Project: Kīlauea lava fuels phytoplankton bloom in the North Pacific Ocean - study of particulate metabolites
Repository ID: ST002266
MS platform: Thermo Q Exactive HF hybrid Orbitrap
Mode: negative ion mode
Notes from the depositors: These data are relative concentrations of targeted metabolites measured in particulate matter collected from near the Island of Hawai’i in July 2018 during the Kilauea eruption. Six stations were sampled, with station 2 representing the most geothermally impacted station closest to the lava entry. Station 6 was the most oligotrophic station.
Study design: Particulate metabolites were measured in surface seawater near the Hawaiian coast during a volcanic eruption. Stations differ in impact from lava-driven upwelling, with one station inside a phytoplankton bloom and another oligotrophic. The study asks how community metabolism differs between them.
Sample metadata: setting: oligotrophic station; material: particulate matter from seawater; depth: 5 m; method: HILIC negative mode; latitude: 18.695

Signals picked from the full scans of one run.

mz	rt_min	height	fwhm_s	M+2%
164.839	9.63	2.5e5	47	-
210.840	9.63	9.0e4	28	-
162.838	9.63	5.1e4	27	-
186.882	9.65	2.3e5	45	-
270.759	9.65	9.0e4	15	-
233.901	9.65	7.4e4	14	-
266.881	9.65	6.2e4	12	-
122.951	9.65	5.8e4	22	-
101.023	9.65	4.5e4	12	-
268.762	9.66	1.1e5	15	-
207.846	9.66	1.0e5	17	-
321.733	9.66	8.7e4	7	-
188.903	9.66	8.6e4	9	-
172.910	9.66	7.1e4	27	-
160.841	9.66	5.6e4	23	-
93.960	9.68	9.9e4	41	-
322.730	9.68	9.8e4	11	-
214.859	9.68	9.4e4	29	-
186.891	9.68	7.4e4	7	-
626.157	9.68	4.3e4	4	-
204.848	9.70	2.3e5	25	-
320.732	9.70	1.8e5	9	-
284.768	9.70	1.0e5	24	-
111.019	9.70	6.0e4	8	-
316.738	9.70	4.7e4	9	-
184.893	9.71	8.3e4	28	-
61.010	9.71	6.1e4	6	-
234.899	9.71	4.6e4	10	-
216.856	9.71	4.3e4	13	-
94.956	9.73	2.6e5	19	-
208.843	9.73	2.3e5	28	-
261.957	9.73	9.4e4	9	-
324.727	9.73	8.3e4	6	-
319.736	9.73	6.7e4	15	-
136.880	9.74	2.1e5	12	-
120.954	9.74	1.5e5	49	-
60.957	9.74	1.0e5	22	-
60.967	9.74	6.3e4	15	-
60.983	9.76	3.1e5	15	-
223.816	9.76	2.0e5	27	-
181.047	9.76	1.3e5	11	-
173.081	9.76	1.3e5	7	-
129.091	9.76	6.6e4	13	-
259.960	9.76	5.9e4	10	-
138.041	9.76	3.8e4	6	-
314.906	9.77	2.2e5	30	-
311.912	9.77	1.3e5	30	-
331.919	9.77	8.9e4	35	-
187.883	9.77	6.6e4	36	-
333.045	9.77	4.9e4	7	-
61.037	9.77	4.2e4	6	-
313.909	9.79	1.6e5	26	-
166.835	9.79	1.3e5	8	-
238.128	9.79	6.3e4	12	-
211.931	9.80	1.1e5	31	-
136.880	9.83	2.6e5	4	-
138.859	9.83	1.4e5	41	-
329.923	9.83	9.2e4	28	-
257.925	9.83	8.9e4	36	-
282.771	9.83	8.4e4	26	-
259.921	9.83	7.1e4	21	-
331.048	9.83	4.7e4	27	-
155.946	9.83	4.3e4	6	-
336.899	9.85	1.6e5	28	-
332.917	9.85	1.4e5	30	-
61.010	9.85	4.9e4	5	-
188.879	9.86	2.5e5	47	-
108.936	9.86	2.2e5	55	-
238.792	9.86	1.0e5	20	-
212.862	9.86	7.9e4	21	-
234.929	9.86	5.7e4	37	-
186.891	9.86	4.9e4	8	-
195.811	9.86	4.3e4	15	-
286.765	9.86	3.9e4	5	-
190.877	9.88	1.4e5	37	-
227.716	9.88	8.4e4	71	-
212.928	9.88	8.2e4	19	-
244.784	9.88	7.1e4	13	-
260.918	9.88	5.5e4	10	-
205.849	9.88	5.4e4	9	-
318.735	9.89	1.4e5	9	-
290.871	9.89	1.1e5	25	-
169.917	9.89	5.0e4	10	-
324.727	9.89	5.0e4	7	-
328.845	9.89	4.2e4	5	-
326.848	9.91	4.4e4	10	-
288.917	9.91	4.1e4	12	-
60.869	9.92	1.6e5	8	-
210.059	9.92	1.2e5	17	-
270.899	9.92	9.2e4	45	-
128.515	9.92	5.8e4	18	-
214.944	9.92	5.0e4	10	-
190.816	9.92	4.7e4	7	-
174.860	9.92	3.9e4	9	-
168.832	9.92	3.8e4	11	-
168.916	9.94	1.6e5	39	-
242.787	9.94	1.1e5	14	-
294.888	9.94	7.1e4	23	-
61.036	9.94	6.4e4	24	-
168.836	9.94	5.6e4	14	-
188.092	9.94	5.5e4	16	-
216.856	9.94	4.2e4	10	-
371.869	9.94	3.7e4	6	-
107.035	9.95	1.5e5	7	-
132.056	9.95	8.8e4	14	-
91.029	9.95	7.5e4	7	-
92.024	9.95	7.3e4	9	-
150.950	9.95	6.7e4	7	-
605.517	9.95	6.4e4	47	-
109.040	9.95	6.0e4	8	-
335.903	9.95	5.7e4	15	-
98.024	9.95	4.8e4	5	-
137.917	9.95	4.4e4	12	-
240.790	9.97	1.3e5	15	-
289.909	9.97	1.3e5	28	-
430.836	9.97	7.1e4	48	-
96.953	9.97	4.9e4	24	-
228.070	9.98	5.6e4	10	-
137.940	9.98	5.4e4	6	-
127.075	10.00	1.5e5	9	-
170.913	10.00	1.3e5	60	-
110.933	10.00	8.3e4	59	-
60.947	10.00	7.1e4	20	-
130.503	10.00	6.7e4	19	-
189.880	10.00	6.6e4	40	-
268.902	10.02	2.3e5	40	-
365.889	10.02	9.0e4	16	-
217.108	10.02	8.5e4	8	-
367.886	10.02	6.3e4	11	-
275.936	10.02	5.1e4	18	-
171.066	10.03	2.9e5	10	-
324.838	10.03	5.4e4	4	-
230.915	10.05	8.2e4	11	-
209.934	10.06	2.4e5	42	-
308.860	10.06	2.3e5	10	71
234.922	10.06	2.2e5	39	-
366.887	10.06	2.0e5	38	-
216.934	10.06	1.6e5	10	-
346.880	10.06	1.2e5	34	-
228.917	10.06	1.1e5	9	-
312.854	10.06	7.0e4	13	-
605.542	10.06	5.7e4	47	-
444.864	10.06	5.7e4	22	-
287.912	10.08	2.6e5	40	-
306.863	10.08	1.7e5	12	-
60.869	10.08	1.3e5	6	-
442.868	10.08	1.0e5	33	-
626.131	10.08	5.2e4	28	-
370.869	10.09	2.6e5	42	-
170.996	10.09	2.1e5	37	-
194.803	10.09	1.8e5	67	-
290.906	10.09	1.2e5	11	-
276.932	10.09	1.2e5	40	-
196.801	10.09	1.1e5	54	-
252.942	10.09	9.0e4	8	-
293.891	10.09	8.3e4	37	-
173.957	10.09	7.4e4	13	-
215.937	10.09	6.8e4	9	-
174.954	10.09	6.1e4	24	-
346.870	10.09	6.0e4	9	-
233.155	10.09	5.8e4	16	-
115.920	10.09	5.6e4	18	-
197.958	10.09	5.1e4	54	-
293.177	10.09	5.0e4	13	-
245.043	10.11	1.0e5	19	-
122.951	10.11	5.5e4	21	-
187.097	10.12	1.5e5	9	-
172.910	10.12	5.4e4	20	-
312.900	10.12	5.0e4	43	-
260.918	10.12	4.7e4	12	-
202.828	10.14	5.9e4	47	-
238.793	10.15	5.3e4	13	-
138.874	10.15	4.7e4	14	-
127.050	10.15	4.2e4	4	-
248.925	10.17	9.0e4	5	-
262.784	10.17	4.8e4	11	-
128.515	10.18	7.9e4	6	-
156.996	10.18	5.5e4	25	-
60.869	10.20	9.1e4	11	-
130.504	10.20	8.9e4	13	-
204.825	10.21	8.5e4	24	-
320.732	10.21	3.9e4	7	-
60.983	10.23	1.5e5	20	-
180.859	10.23	4.1e4	21	-
111.926	10.25	2.9e5	66	-
132.857	10.25	5.2e4	30	-
302.029	10.26	8.7e4	10	-
121.028	10.26	7.4e4	22	-
342.000	10.26	7.0e4	12	-
226.072	10.26	7.0e4	10	-
184.893	10.26	5.9e4	8	-
304.026	10.26	5.1e4	7	-
141.001	10.26	4.4e4	15	-
415.914	10.26	4.3e4	11	-
195.810	10.26	2.7e4	8	-
130.503	10.28	8.7e4	18	-
357.955	10.28	7.3e4	17	-
173.957	10.28	4.6e4	19	-
132.492	10.28	4.6e4	36	-
79.956	10.28	4.0e4	13	-
167.058	10.29	9.3e4	10	-
182.082	10.29	8.2e4	12	-
116.917	10.29	5.9e4	18	-
212.862	10.29	5.1e4	21	-
626.132	10.29	4.0e4	12	-
101.060	10.29	3.9e4	9	-
130.999	10.29	3.7e4	30	-
200.093	10.31	1.2e5	8	-
192.806	10.31	7.6e4	36	-
355.958	10.31	6.2e4	18	-
102.988	10.31	3.9e4	6	-
198.060	10.31	2.8e4	6	-
247.061	10.34	1.2e5	16	-
108.901	10.35	7.4e4	58	-
311.902	10.35	6.6e4	41	-
348.877	10.35	6.4e4	31	-
137.917	10.35	5.4e4	24	-
508.813	10.35	3.4e4	15	-
128.515	10.37	7.6e4	11	-
228.070	10.37	4.8e4	6	-
359.952	10.37	3.5e4	11	-
165.019	10.39	4.2e4	15	-
72.992	10.39	3.8e4	6	-
60.947	10.39	3.4e4	5	-
219.045	10.42	1.1e5	20	-
152.856	10.43	4.8e4	14	-
217.048	10.45	3.1e5	23	-
60.869	10.45	5.6e4	9	-
264.781	10.45	4.0e4	9	-
190.816	10.45	4.0e4	16	-
181.071	10.46	5.2e4	14	-
189.880	10.46	3.9e4	6	-
116.927	10.46	3.5e4	6	-
194.809	10.48	2.7e4	11	-
135.920	10.49	6.6e4	32	-
294.889	10.49	5.3e4	10	-
61.001	10.51	7.7e4	22	-
498.326	10.51	3.0e4	6	-
171.831	10.52	3.9e4	17	-
415.914	10.52	3.5e4	8	-
96.921	10.54	1.3e5	49	-
143.045	10.54	6.3e4	9	-
213.073	10.54	4.4e4	14	-
287.125	10.55	1.7e5	9	-
206.822	10.55	4.4e4	22	-
187.061	10.57	1.5e5	7	-
306.881	10.57	6.6e4	10	-
140.001	10.57	6.2e4	12	-
110.898	10.57	4.8e4	26	-
96.927	10.57	4.1e4	20	-
248.935	10.58	1.2e5	8	-
250.931	10.58	9.3e4	9	-
233.155	10.58	4.2e4	20	-
106.040	10.60	2.7e5	5	-
112.984	10.60	7.8e4	80	-
308.878	10.60	7.2e4	11	-
212.957	10.60	4.2e4	6	-
155.011	10.62	9.6e4	11	-
130.503	10.62	6.8e4	9	-
116.917	10.62	4.8e4	22	-
127.897	10.62	4.7e4	22	-
214.080	10.62	2.9e4	9	-
314.726	10.63	6.6e4	26	-
252.942	10.63	3.8e4	32	-
316.723	10.65	6.1e4	23	-
355.958	10.65	2.7e4	5	-
259.921	10.66	4.0e4	31	-
125.899	10.68	1.3e5	25	-
837.009	10.68	5.2e4	8	-
72.992	10.68	3.4e4	17	-
215.033	10.70	1.0e5	17	-
128.782	10.70	2.2e4	4	-
123.901	10.73	2.7e5	23	-
167.013	10.73	8.8e4	13	-
75.008	10.73	4.2e4	10	-
198.954	10.74	2.0e5	61	-
138.019	10.74	3.9e4	13	-
311.912	10.74	3.9e4	15	-
157.015	10.74	2.8e4	8	-
160.027	10.76	3.8e4	8	-
99.925	10.77	1.2e5	17	-
622.666	10.79	4.1e4	7	-
156.996	10.79	3.7e4	9	-
283.130	10.80	1.2e5	7	-
404.560	10.80	5.3e4	7	-
327.120	10.82	2.7e5	8	-
236.114	10.82	9.3e4	7	-
286.107	10.82	8.1e4	6	-
437.486	10.82	4.4e4	7	-
234.931	10.82	3.9e4	8	-
357.982	10.83	8.4e4	8	-
489.492	10.83	7.4e4	4	-
834.014	10.83	6.5e4	6	-
267.111	10.83	6.4e4	4	-
168.017	10.83	5.7e4	6	-
595.498	10.83	5.7e4	5	-
514.662	10.83	3.6e4	6	-
245.043	10.85	1.4e5	8	-
497.660	10.85	1.4e5	14	-
692.671	10.85	1.2e5	12	-
697.331	10.85	1.2e5	4	-
460.993	10.85	1.0e5	13	-
596.497	10.85	1.0e5	4	-
658.001	10.85	9.0e4	14	-
840.670	10.85	7.7e4	7	-
436.488	10.85	5.4e4	8	-
838.008	10.87	2.9e5	13	62
695.999	10.87	2.7e5	8	-
836.677	10.87	2.3e5	6	-
837.342	10.87	2.2e5	13	-
695.334	10.87	2.2e5	13	-
301.983	10.87	2.0e5	13	-
836.010	10.87	2.0e5	7	-
498.325	10.87	1.9e5	7	-
694.002	10.87	1.9e5	12	-
330.482	10.87	1.7e5	14	-
355.985	10.87	1.7e5	12	-
499.658	10.87	1.6e5	13	-
515.993	10.87	1.6e5	8	-
356.983	10.87	1.6e5	14	-
783.008	10.87	1.5e5	7	-
623.998	10.87	1.5e5	4	-
801.340	10.87	1.4e5	11	-
658.667	10.87	1.4e5	6	-
464.987	10.87	1.3e5	9	-
409.987	10.87	1.3e5	11	-
496.994	10.87	1.2e5	8	-
622.000	10.87	1.1e5	6	-
551.329	10.87	1.1e5	11	-
370.869	10.87	1.1e5	6	-
490.490	10.87	7.7e4	7	-
305.977	10.87	6.9e4	8	-
480.657	10.87	6.6e4	5	-
515.328	10.87	6.5e4	7	-
488.493	10.87	6.2e4	8	-
676.334	10.87	5.1e4	11	-
123.948	10.88	2.9e5	12	-
125.945	10.88	2.7e5	15	-
498.991	10.88	2.0e5	15	-
785.004	10.88	1.8e5	10	-
292.892	10.88	1.8e5	7	-
802.007	10.88	1.6e5	8	-
693.337	10.88	1.6e5	14	-
500.322	10.88	1.6e5	14	-
364.890	10.88	1.5e5	7	-
303.980	10.88	1.5e5	13	-
310.902	10.88	1.4e5	7	-
91.966	10.88	1.3e5	12	-
696.665	10.88	1.3e5	14	-
516.659	10.88	1.3e5	12	-
108.919	10.88	1.3e5	15	-
677.001	10.88	1.2e5	10	-
366.887	10.88	1.1e5	5	-
802.672	10.88	1.1e5	12	-
234.922	10.88	9.9e4	9	-
209.934	10.88	8.6e4	8	-
803.338	10.88	8.6e4	5	-
553.325	10.88	6.1e4	8	-
110.916	10.88	4.5e4	8	-
82.953	10.90	1.9e5	8	-
128.864	10.90	1.9e5	14	-
268.902	10.90	1.9e5	5	-
331.480	10.90	1.3e5	11	-
732.001	10.90	1.2e5	10	-
287.912	10.90	1.0e5	10	-
270.899	10.90	8.2e4	5	-
233.924	10.91	1.5e5	7	-
133.281	10.91	1.0e5	10	-
427.654	10.91	9.2e4	11	-
332.479	10.91	8.6e4	8	-
95.919	10.91	8.5e4	12	-
407.989	10.91	8.5e4	16	-
589.326	10.91	8.3e4	8	-
496.328	10.91	7.4e4	14	-
428.320	10.91	7.3e4	10	-
84.950	10.91	7.0e4	4	-
446.654	10.91	5.9e4	11	-
131.274	10.93	2.4e5	8	-
130.504	10.93	2.3e5	6	-
128.515	10.93	2.1e5	8	-
130.916	10.93	2.1e5	12	-
354.986	10.93	2.0e5	11	-
129.269	10.93	2.0e5	8	-
166.834	10.93	1.4e5	9	-
93.922	10.93	1.4e5	11	-
154.017	10.93	1.4e5	9	-
660.663	10.93	1.1e5	12	-
551.995	10.93	1.0e5	12	-
659.334	10.93	9.3e4	11	-
132.491	10.93	9.2e4	6	-
834.679	10.93	8.7e4	10	-
130.999	10.93	8.3e4	11	-
131.027	10.93	7.6e4	10	-
130.861	10.94	1.9e5	12	-
260.761	10.94	1.8e5	10	-
517.991	10.94	1.5e5	13	-
366.668	10.94	1.4e5	7	-
368.665	10.94	1.3e5	7	-
489.492	10.94	1.1e5	6	-
642.331	10.94	8.0e4	11	-
